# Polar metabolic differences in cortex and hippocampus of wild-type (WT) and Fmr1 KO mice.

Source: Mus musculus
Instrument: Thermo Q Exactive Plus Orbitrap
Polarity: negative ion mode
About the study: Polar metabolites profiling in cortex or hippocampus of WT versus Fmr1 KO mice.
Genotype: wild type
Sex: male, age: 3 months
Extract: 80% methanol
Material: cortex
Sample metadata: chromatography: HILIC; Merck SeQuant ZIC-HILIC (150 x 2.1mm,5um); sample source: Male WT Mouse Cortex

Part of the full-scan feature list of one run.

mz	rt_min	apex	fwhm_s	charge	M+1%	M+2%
159.102	9.92	6.6e4	11	-	-	-
127.050	9.92	6.1e4	20	-	-	-
224.033	9.92	5.5e4	17	-	-	-
606.075	9.92	2.8e5	3	1	17	-
317.032	9.92	2.1e5	3	-	-	-
444.033	9.92	1.2e5	3	-	-	-
273.038	9.92	1.2e5	4	-	-	-
308.099	9.92	1.0e5	3	-	-	-
540.054	9.92	7.8e4	5	-	-	-
664.118	9.92	6.7e4	3	-	-	-
333.027	9.92	4.8e4	9	-	-	-
625.935	9.94	1.1e5	19	-	-	-
210.007	9.94	8.5e4	14	-	-	-
162.957	9.94	7.4e4	27	-	-	-
145.086	9.94	5.7e4	21	-	-	-
351.038	9.94	5.6e4	10	-	-	-
103.058	9.94	5.4e4	7	-	-	-
78.935	9.94	4.7e4	9	-	-	-
261.029	9.95	3.2e5	17	1	5	5
72.992	9.97	2.3e5	13	-	-	-
296.978	9.97	1.6e5	9	-	-	-
131.034	9.97	1.5e5	34	-	-	-
308.992	9.97	9.3e4	9	-	-	-
348.026	9.97	6.2e4	15	-	-	-
436.123	9.97	6.1e4	24	-	-	-
201.113	9.97	4.8e4	10	-	-	-
264.474	9.97	4.8e4	6	-	-	-
74.991	9.97	4.7e4	23	-	-	-
462.103	9.97	4.4e4	17	-	-	-
250.145	9.97	3.6e4	9	-	-	-
338.989	9.97	3.6e4	10	-	-	-
290.982	9.97	1.4e5	7	-	-	-
297.153	9.97	1.2e5	17	1	20	-
312.978	9.97	8.2e4	10	-	-	-
334.063	9.97	7.5e4	23	1	30	-
662.990	9.97	3.9e4	11	-	-	-
133.017	9.99	4.0e5	17	-	-	-
133.008	9.99	3.8e5	11	-	-	-
349.022	9.99	2.1e5	13	1	18	-
507.993	9.99	1.9e5	19	1	18	-
